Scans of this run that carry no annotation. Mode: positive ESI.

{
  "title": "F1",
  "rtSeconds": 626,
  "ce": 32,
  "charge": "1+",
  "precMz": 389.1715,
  "mass_to_charge": [56.9650, 115.0066, 127.0059, 139.0064, 153.0225, 165.0232, 167.0382, 179.0384, 183.0356, 185.0491, 197.0484, 207.0335, 221.0853, 229.0519, 231.0696, 243.1127, 245.0893, 247.0641, 249.0799, 259.0634, 261.0807, 263.0963, 265.0746, 273.0793, 277.0743, 291.0900, 301.1134, 309.1077, 327.1281, 329.1027, 335.1254, 345.1363, 347.1182, 353.1421, 371.1527, 375.1773],
  "intensity": [5, 1, 1, 1, 1, 5, 3, 6, 2, 2, 4, 2, 2, 2, 2, 1, 2, 16, 2, 2, 2, 3, 10, 18, 2, 19, 2, 2, 4, 4, 2, 2, 2, 15, 100, 1]
}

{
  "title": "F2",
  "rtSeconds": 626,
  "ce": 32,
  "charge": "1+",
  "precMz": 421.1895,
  "mass_to_charge": [56.9654, 165.0241, 167.0388, 183.0346, 216.7968, 239.0937, 247.0641, 265.0772, 273.0797, 279.0916, 289.0818, 291.0904, 291.1611, 305.1082, 309.1019, 319.1229, 327.1331, 353.1464, 367.1914, 371.1527, 371.2569, 375.1786, 385.2200, 389.1632, 393.1843, 401.1856, 403.2619, 407.1754],
  "intensity": [1, 1, 1, 1, 1, 1, 3, 4, 17, 1, 1, 33, 2, 2, 2, 1, 1, 3, 2, 41, 2, 2, 1, 100, 1, 1, 8, 10]
}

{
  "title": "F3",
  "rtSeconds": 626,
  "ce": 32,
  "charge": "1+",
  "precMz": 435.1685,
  "mass_to_charge": [143.0857, 218.1540, 273.0840, 371.1545, 373.1629, 388.2849, 389.1648, 389.2784, 399.1744, 417.1985],
  "intensity": [7, 7, 6, 41, 7, 22, 100, 10, 6, 7]
}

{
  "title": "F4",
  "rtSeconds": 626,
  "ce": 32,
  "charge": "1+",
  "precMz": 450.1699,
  "mass_to_charge": [55.9348, 96.8941, 100.1123, 253.0287, 303.8102, 386.1201, 390.1631, 418.1370, 419.8563, 432.1552],
  "intensity": [20, 14, 17, 18, 18, 100, 34, 56, 31, 42]
}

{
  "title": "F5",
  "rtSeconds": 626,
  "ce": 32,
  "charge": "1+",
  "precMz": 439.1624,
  "mass_to_charge": [185.0088, 243.0127, 291.0550, 302.7520, 303.0874, 321.0998, 335.1161, 389.1237, 403.1799, 407.1508, 421.1975],
  "intensity": [12, 12, 18, 12, 16, 15, 13, 57, 19, 31, 100]
}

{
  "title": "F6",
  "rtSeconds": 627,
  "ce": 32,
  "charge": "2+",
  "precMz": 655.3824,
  "mass_to_charge": [95.0491, 99.0442, 110.0704, 111.0443, 113.0597, 131.0709, 133.0860, 137.0600, 155.0705, 175.0969, 177.1128, 199.0961, 239.1477, 243.1256, 272.0457, 375.2062, 1138.8478, 1287.7321, 1288.6998],
  "intensity": [7, 5, 7, 11, 5, 6, 100, 9, 8, 7, 23, 7, 5, 5, 4, 5, 5, 37, 17]
}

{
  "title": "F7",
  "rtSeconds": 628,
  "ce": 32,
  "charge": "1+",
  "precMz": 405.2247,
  "mass_to_charge": [55.9350, 70.9578, 72.9373, 90.9480, 154.9806, 166.9766, 178.9776, 180.9930, 199.0029, 202.9766, 235.0069, 263.0342, 275.1136, 281.0474, 289.0516, 303.1573, 307.0612, 317.0877, 321.0778, 335.1009, 349.1371, 353.1090, 355.1761, 361.1106, 369.1146, 373.1979, 387.1249, 388.1342, 391.1837, 405.2306],
  "intensity": [2, 2, 5, 1, 1, 2, 3, 2, 2, 2, 2, 7, 3, 5, 19, 15, 15, 5, 2, 8, 2, 3, 3, 2, 16, 61, 58, 2, 2, 100]
}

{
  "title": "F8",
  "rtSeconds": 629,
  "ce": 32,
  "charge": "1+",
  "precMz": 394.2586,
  "mass_to_charge": [120.0812, 134.0952, 179.0959, 230.1549, 234.1494, 248.1636, 276.1607, 294.1691, 294.2354, 330.2449, 348.2568, 363.0391, 376.2458, 394.2562],
  "intensity": [2, 2, 2, 3, 2, 10, 2, 20, 1, 3, 4, 2, 6, 100]
}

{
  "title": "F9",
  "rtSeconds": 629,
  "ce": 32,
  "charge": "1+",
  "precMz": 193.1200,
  "mass_to_charge": [56.9425, 56.9650, 72.9373, 74.9528, 84.9598, 86.9531, 90.9474, 100.9318, 102.9478, 102.9698, 103.9397, 104.9632, 115.0070, 116.9628, 118.9423, 128.9218, 128.9557, 129.0038, 130.1564, 132.9575, 133.0177, 133.1016, 134.9740, 145.9648, 146.9683, 147.0136, 147.9659, 150.9691, 151.0282, 160.9534, 161.0124, 164.9795, 178.9645, 179.0231, 193.1210],
  "intensity": [7, 9, 22, 5, 82, 4, 7, 2, 5, 4, 4, 6, 14, 33, 4, 2, 8, 2, 2, 36, 26, 3, 4, 4, 16, 3, 8, 8, 5, 18, 84, 6, 13, 28, 100]
}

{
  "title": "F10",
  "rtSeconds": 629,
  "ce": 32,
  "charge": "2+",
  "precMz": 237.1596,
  "mass_to_charge": [59.2657, 59.2725, 67.0539, 70.0649, 73.0469, 81.0700, 84.9589, 85.0644, 89.0414, 91.0561, 107.0516, 109.0643, 114.1020, 138.5821, 158.0942, 177.0891, 179.1051, 186.1243, 192.9641, 195.1153, 204.9619, 207.0312, 207.0704, 222.9744, 223.0635, 225.0789, 228.1547, 228.6553, 244.2051, 255.0892],
  "intensity": [5, 5, 4, 5, 12, 13, 6, 4, 4, 5, 10, 4, 8, 4, 4, 6, 6, 6, 5, 4, 5, 8, 22, 12, 100, 6, 29, 7, 13, 5]
}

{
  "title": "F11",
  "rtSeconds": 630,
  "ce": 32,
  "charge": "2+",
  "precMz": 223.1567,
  "mass_to_charge": [84.0805, 191.1042, 207.0324, 209.0131, 214.1510, 225.0431, 226.0428, 227.0219],
  "intensity": [1, 1, 7, 3, 2, 100, 2, 10]
}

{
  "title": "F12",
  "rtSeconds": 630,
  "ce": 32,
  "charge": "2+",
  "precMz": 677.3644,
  "mass_to_charge": [100.9710, 111.0438, 113.0594, 133.0861, 137.0599, 155.0697, 169.3277, 169.3550, 177.1123, 199.0958, 677.3655, 1331.7322, 1332.7229],
  "intensity": [1, 1, 1, 9, 1, 1, 1, 1, 2, 1, 100, 13, 7]
}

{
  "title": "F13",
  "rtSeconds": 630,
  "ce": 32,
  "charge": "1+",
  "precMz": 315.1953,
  "mass_to_charge": [81.0697, 93.0702, 105.0694, 117.0695, 129.0696, 131.0854, 133.0647, 143.0853, 145.1022, 155.0850, 157.1007, 159.0809, 159.1166, 169.1028, 171.0813, 171.1174, 173.0970, 181.1011, 183.1176, 185.0960, 187.1120, 195.1169, 197.1335, 199.1120, 201.1271, 213.1278, 217.1218, 231.1384, 239.1422, 251.1803, 257.1534, 261.1627, 269.1929, 279.1744, 297.1849, 315.1926],
  "intensity": [5, 5, 4, 6, 5, 7, 4, 7, 6, 5, 9, 12, 4, 6, 4, 7, 6, 6, 5, 7, 5, 6, 4, 9, 7, 9, 8, 7, 5, 4, 9, 4, 4, 12, 39, 100]
}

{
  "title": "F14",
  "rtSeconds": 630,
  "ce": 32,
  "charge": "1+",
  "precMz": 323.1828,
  "mass_to_charge": [72.9370, 84.9370, 102.9490, 163.0053, 190.8731, 191.8787, 202.8738, 206.8674, 207.8728, 208.8834, 209.8885, 218.8678, 220.8826, 224.8775, 225.2255, 258.8631, 276.8677, 277.0993, 290.9267, 302.7677, 305.1766, 308.9380, 323.1836],
  "intensity": [2, 1, 1, 1, 4, 1, 2, 2, 1, 9, 1, 5, 2, 2, 1, 1, 1, 1, 1, 1, 2, 6, 100]
}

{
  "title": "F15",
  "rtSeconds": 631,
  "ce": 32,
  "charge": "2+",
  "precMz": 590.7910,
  "mass_to_charge": [84.0442, 86.0965, 90.3160, 101.0720, 102.0552, 110.0705, 113.9588, 120.0810, 132.1022, 156.1029, 175.6220, 181.0626, 183.1121, 201.1233, 215.3669, 229.1172, 245.0747, 245.1848, 318.1355, 345.1479, 382.6725, 936.3798],
  "intensity": [9, 100, 4, 7, 8, 5, 4, 28, 40, 7, 4, 4, 5, 67, 4, 21, 8, 12, 5, 5, 5, 8]
}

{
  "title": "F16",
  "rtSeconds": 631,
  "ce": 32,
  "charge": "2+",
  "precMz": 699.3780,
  "mass_to_charge": [133.0859, 152.8514, 174.8268, 699.3788, 1375.7585, 1376.7673],
  "intensity": [2, 1, 1, 100, 13, 5]
}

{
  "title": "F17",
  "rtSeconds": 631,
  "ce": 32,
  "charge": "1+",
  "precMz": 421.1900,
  "mass_to_charge": [273.0789, 283.1335, 367.1991, 371.1515, 385.2229, 389.1612, 403.2539, 407.1655],
  "intensity": [6, 6, 10, 50, 7, 87, 100, 8]
}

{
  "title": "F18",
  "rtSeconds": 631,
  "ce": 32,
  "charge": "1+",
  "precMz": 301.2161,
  "mass_to_charge": [65.8826, 84.9602, 95.0862, 131.0850, 145.1026, 155.0409, 159.1177, 173.0477, 173.1307, 175.0447, 185.1352, 193.0540, 253.8652, 254.8458, 255.1675, 283.2054, 287.8656],
  "intensity": [37, 39, 34, 50, 51, 37, 37, 40, 34, 60, 47, 48, 47, 66, 37, 100, 38]
}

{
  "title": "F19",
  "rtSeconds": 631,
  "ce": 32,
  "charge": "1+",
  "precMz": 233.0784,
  "mass_to_charge": [56.9655, 81.0701, 84.9598, 99.0797, 100.9911, 102.9708, 105.0698, 115.0059, 119.0862, 127.0078, 131.0879, 155.0384, 156.9926, 171.0063, 173.0487, 173.0992, 173.1312, 175.0020, 183.0340, 187.0028, 187.1141, 189.0168, 191.0588, 201.0461, 201.0777, 205.0117, 219.0208],
  "intensity": [5, 2, 24, 9, 11, 2, 2, 4, 3, 5, 3, 26, 5, 7, 82, 3, 2, 5, 6, 9, 3, 15, 16, 100, 2, 19, 38]
}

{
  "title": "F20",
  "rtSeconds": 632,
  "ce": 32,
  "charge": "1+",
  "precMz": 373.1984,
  "mass_to_charge": [355.1854, 373.1984],
  "intensity": [2, 100]
}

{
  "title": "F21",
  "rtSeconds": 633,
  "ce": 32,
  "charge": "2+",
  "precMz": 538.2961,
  "mass_to_charge": [82.9147, 84.3833, 130.3500, 134.5645, 134.7113, 171.8904, 376.2840, 484.5598, 538.2966, 956.4962, 1053.5964, 1054.5995],
  "intensity": [1, 1, 1, 1, 1, 1, 1, 1, 100, 1, 8, 3]
}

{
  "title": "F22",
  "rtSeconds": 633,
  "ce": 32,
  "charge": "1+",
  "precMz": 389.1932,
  "mass_to_charge": [56.9650, 185.0500, 259.0610, 263.0969, 265.0749, 273.0808, 277.0768, 291.0926, 313.1086, 331.1182, 353.1454, 371.1530, 389.1903],
  "intensity": [1, 1, 1, 1, 1, 1, 1, 1, 1, 2, 1, 17, 100]
}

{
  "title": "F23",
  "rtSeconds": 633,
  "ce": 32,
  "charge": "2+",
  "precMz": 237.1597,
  "mass_to_charge": [59.2656, 59.2727, 73.0471, 81.0698, 85.0641, 91.0562, 107.0519, 109.0646, 114.1021, 145.5887, 151.0848, 175.1178, 179.1060, 181.1001, 195.1163, 204.9644, 207.0309, 207.0691, 209.1305, 222.9752, 223.0634, 225.0804, 228.1545, 228.6552, 237.1558, 244.2040],
  "intensity": [6, 4, 14, 10, 5, 4, 9, 4, 7, 4, 3, 4, 5, 4, 8, 5, 9, 24, 4, 8, 100, 6, 14, 5, 49, 11]
}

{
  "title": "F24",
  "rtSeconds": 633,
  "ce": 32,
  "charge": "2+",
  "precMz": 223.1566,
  "mass_to_charge": [181.1014, 191.1031, 195.1169, 207.0324, 209.0126, 225.0430, 226.0440, 227.0219],
  "intensity": [1, 1, 1, 7, 3, 100, 2, 10]
}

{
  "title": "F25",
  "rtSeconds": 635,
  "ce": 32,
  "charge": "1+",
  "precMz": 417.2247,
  "mass_to_charge": [399.2134, 417.2250],
  "intensity": [5, 100]
}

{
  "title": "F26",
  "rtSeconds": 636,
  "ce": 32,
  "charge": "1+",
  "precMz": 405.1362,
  "mass_to_charge": [303.1563, 355.1632, 369.1178, 373.1754, 387.1227, 387.2178, 391.1787],
  "intensity": [5, 7, 5, 53, 15, 100, 56]
}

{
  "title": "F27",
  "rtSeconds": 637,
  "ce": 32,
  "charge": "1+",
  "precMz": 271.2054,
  "mass_to_charge": [79.0545, 81.0699, 91.0543, 93.0698, 95.0856, 105.0700, 107.0858, 117.0700, 119.0858, 129.0697, 131.0857, 133.0649, 133.1011, 143.0853, 145.0645, 145.1013, 147.0807, 147.1166, 155.0844, 157.1010, 159.0813, 159.1166, 169.1011, 171.1169, 173.0961, 173.1319, 183.1167, 187.1113, 197.1327, 201.1272, 211.1488, 213.1636, 215.1428, 225.1647, 253.1555, 253.1973],
  "intensity": [12, 30, 14, 18, 13, 23, 11, 33, 15, 16, 39, 17, 11, 17, 16, 30, 11, 13, 12, 23, 18, 100, 14, 21, 14, 20, 24, 11, 11, 79, 32, 10, 12, 10, 10, 11]
}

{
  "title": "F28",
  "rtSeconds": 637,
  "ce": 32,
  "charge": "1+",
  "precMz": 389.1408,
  "mass_to_charge": [55.9342, 56.9644, 72.9364, 145.0646, 168.9919, 185.0461, 202.9752, 204.9921, 219.0082, 220.9869, 229.0307, 243.0435, 247.0598, 257.0589, 265.0735, 275.0652, 281.0594, 283.0617, 289.0717, 291.0757, 293.0758, 297.0736, 309.0753, 313.1152, 319.1231, 329.0811, 331.1217, 345.1256, 347.0875, 353.1364, 357.1912, 369.1109, 371.1427, 375.2012, 387.1253, 389.1443],
  "intensity": [1, 1, 2, 2, 1, 1, 2, 2, 1, 2, 3, 1, 1, 1, 2, 2, 1, 1, 1, 1, 1, 1, 1, 2, 2, 1, 2, 1, 1, 3, 4, 1, 41, 8, 2, 100]
}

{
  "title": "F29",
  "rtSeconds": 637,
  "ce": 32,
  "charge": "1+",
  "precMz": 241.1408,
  "mass_to_charge": [84.9604, 105.0341, 143.0846, 145.0654, 147.0807, 157.0650, 157.0981, 159.0820, 177.0465, 181.1020, 183.9111, 195.1171, 197.1316, 199.1109, 201.9222, 209.1152, 213.1257, 223.1107, 227.0265, 227.9384, 229.0023],
  "intensity": [11, 17, 20, 14, 10, 16, 10, 15, 10, 27, 100, 21, 11, 21, 28, 90, 11, 17, 28, 34, 38]
}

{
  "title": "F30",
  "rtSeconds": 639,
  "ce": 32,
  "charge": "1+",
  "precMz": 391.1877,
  "mass_to_charge": [56.9647, 149.0227, 167.0376, 169.0163, 170.9960, 174.9914, 185.0110, 187.0264, 189.0051, 211.0269, 223.0261, 223.1008, 241.1125, 243.0307, 247.0644, 249.0797, 261.0883, 277.0674, 279.0899, 289.0716, 291.0890, 303.0900, 305.1030, 311.0768, 317.1083, 319.0865, 321.1379, 329.1447, 331.1214, 347.1349, 349.1332, 355.1580, 373.1684, 377.1954, 389.1259, 391.1830],
  "intensity": [1, 1, 1, 1, 1, 1, 1, 1, 1, 2, 1, 1, 1, 1, 1, 1, 2, 2, 1, 1, 1, 1, 1, 1, 1, 1, 1, 1, 5, 1, 2, 9, 48, 1, 4, 100]
}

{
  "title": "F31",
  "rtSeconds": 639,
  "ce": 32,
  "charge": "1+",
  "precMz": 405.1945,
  "mass_to_charge": [56.9652, 241.1122, 303.1587, 317.1044, 331.1230, 337.1455, 347.1522, 349.1332, 355.1591, 369.1239, 373.1694, 387.1245, 388.1409, 391.1790],
  "intensity": [1, 1, 2, 1, 4, 1, 2, 2, 9, 1, 53, 5, 1, 100]
}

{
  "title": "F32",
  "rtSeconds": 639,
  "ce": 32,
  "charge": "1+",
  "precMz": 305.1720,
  "mass_to_charge": [51.9402, 63.9885, 67.9350, 93.0698, 168.1042, 201.8666, 202.8726, 203.8801, 208.8813, 211.0276, 218.8685, 219.8759, 220.8840, 287.1958, 290.9681, 291.0921, 305.1687],
  "intensity": [2, 1, 4, 1, 2, 4, 10, 4, 2, 5, 15, 5, 15, 2, 2, 4, 100]
}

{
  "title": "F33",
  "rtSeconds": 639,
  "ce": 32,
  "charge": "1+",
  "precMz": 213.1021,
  "mass_to_charge": [94.0652, 120.0443, 171.1159, 213.1003],
  "intensity": [100, 3, 1, 67]
}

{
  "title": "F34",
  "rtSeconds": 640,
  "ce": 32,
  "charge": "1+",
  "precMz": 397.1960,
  "mass_to_charge": [267.0969, 281.1121, 329.1227, 347.1314, 365.1449, 377.1753, 379.1884, 383.1588, 395.1941, 397.1967],
  "intensity": [1, 2, 1, 1, 2, 2, 6, 1, 1, 100]
}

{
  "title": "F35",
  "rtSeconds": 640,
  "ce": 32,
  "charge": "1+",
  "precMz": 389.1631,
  "mass_to_charge": [55.9345, 56.9648, 72.9363, 145.0632, 165.0192, 167.0362, 183.0309, 184.0005, 185.0077, 185.0463, 188.9992, 202.9764, 203.0167, 204.9917, 220.9865, 229.0273, 235.0598, 253.0284, 275.0671, 279.0610, 281.0566, 291.0769, 297.0764, 319.1161, 327.1233, 329.0872, 335.1215, 345.1174, 347.0897, 353.1403, 357.1928, 369.1195, 371.1495, 372.1473, 375.2022, 387.1140],
  "intensity": [2, 2, 2, 2, 3, 2, 3, 4, 3, 3, 1, 2, 2, 3, 2, 3, 2, 2, 2, 2, 2, 1, 3, 2, 3, 2, 2, 2, 2, 11, 6, 1, 100, 2, 10, 2]
}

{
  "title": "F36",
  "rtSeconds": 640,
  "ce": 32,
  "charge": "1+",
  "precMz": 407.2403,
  "mass_to_charge": [99.0656, 180.0981, 185.0104, 203.0215, 291.0677, 293.0742, 309.0761, 319.1235, 337.1353, 345.1337, 353.1206, 357.1915, 371.1295, 375.2084, 389.1412, 393.1827, 407.2451],
  "intensity": [3, 3, 6, 3, 5, 3, 16, 12, 19, 4, 4, 7, 25, 23, 100, 8, 95]
}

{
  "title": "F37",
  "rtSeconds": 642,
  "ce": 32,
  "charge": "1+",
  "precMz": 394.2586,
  "mass_to_charge": [64.9092, 219.1388, 248.1631, 276.1570, 294.1702, 376.2319, 377.1644, 394.2562],
  "intensity": [2, 4, 15, 9, 43, 6, 3, 100]
}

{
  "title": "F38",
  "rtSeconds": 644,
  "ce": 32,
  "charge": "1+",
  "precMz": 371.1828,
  "mass_to_charge": [56.9652, 165.0228, 167.0394, 183.0334, 185.0492, 281.1793, 315.9367, 327.1302, 343.1600, 353.1702, 371.1807],
  "intensity": [1, 1, 1, 1, 1, 1, 1, 1, 1, 7, 100]
}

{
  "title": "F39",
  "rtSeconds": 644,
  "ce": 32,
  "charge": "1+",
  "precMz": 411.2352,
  "mass_to_charge": [172.9925, 187.0072, 191.0016, 295.0669, 302.7984, 303.1257, 321.1357, 361.1798, 365.1661, 379.1863, 383.1740, 391.1248, 393.1459, 411.2389],
  "intensity": [2, 2, 1, 2, 2, 2, 2, 1, 3, 4, 2, 2, 3, 100]
}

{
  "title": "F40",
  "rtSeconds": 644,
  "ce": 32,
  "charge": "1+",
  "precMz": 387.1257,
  "mass_to_charge": [55.9343, 56.9425, 70.9574, 72.9365, 91.0535, 129.0695, 165.9696, 178.9767, 182.9704, 199.0017, 202.9751, 204.9923, 207.0036, 213.0330, 219.0084, 220.9849, 243.0439, 259.0368, 261.0545, 277.0462, 279.0654, 285.1424, 299.0831, 317.0943, 327.0639, 329.0772, 331.0922, 335.0885, 347.3099, 351.1024, 355.1870, 359.1716, 367.0919, 369.1167, 373.1685, 385.1031],
  "intensity": [14, 5, 6, 14, 5, 5, 5, 6, 6, 5, 15, 5, 6, 10, 9, 9, 6, 8, 13, 8, 6, 9, 5, 15, 8, 7, 10, 7, 5, 10, 100, 7, 8, 65, 19, 8]
}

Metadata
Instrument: Thermo Q Exactive HF-X Orbitrap
Run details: run type: pooled QC; chromatography: Reversed phase; Acquity UPLC HSS T3 C18 (100 x 2.1mm, 1.8um); material: Seminal plasma
Data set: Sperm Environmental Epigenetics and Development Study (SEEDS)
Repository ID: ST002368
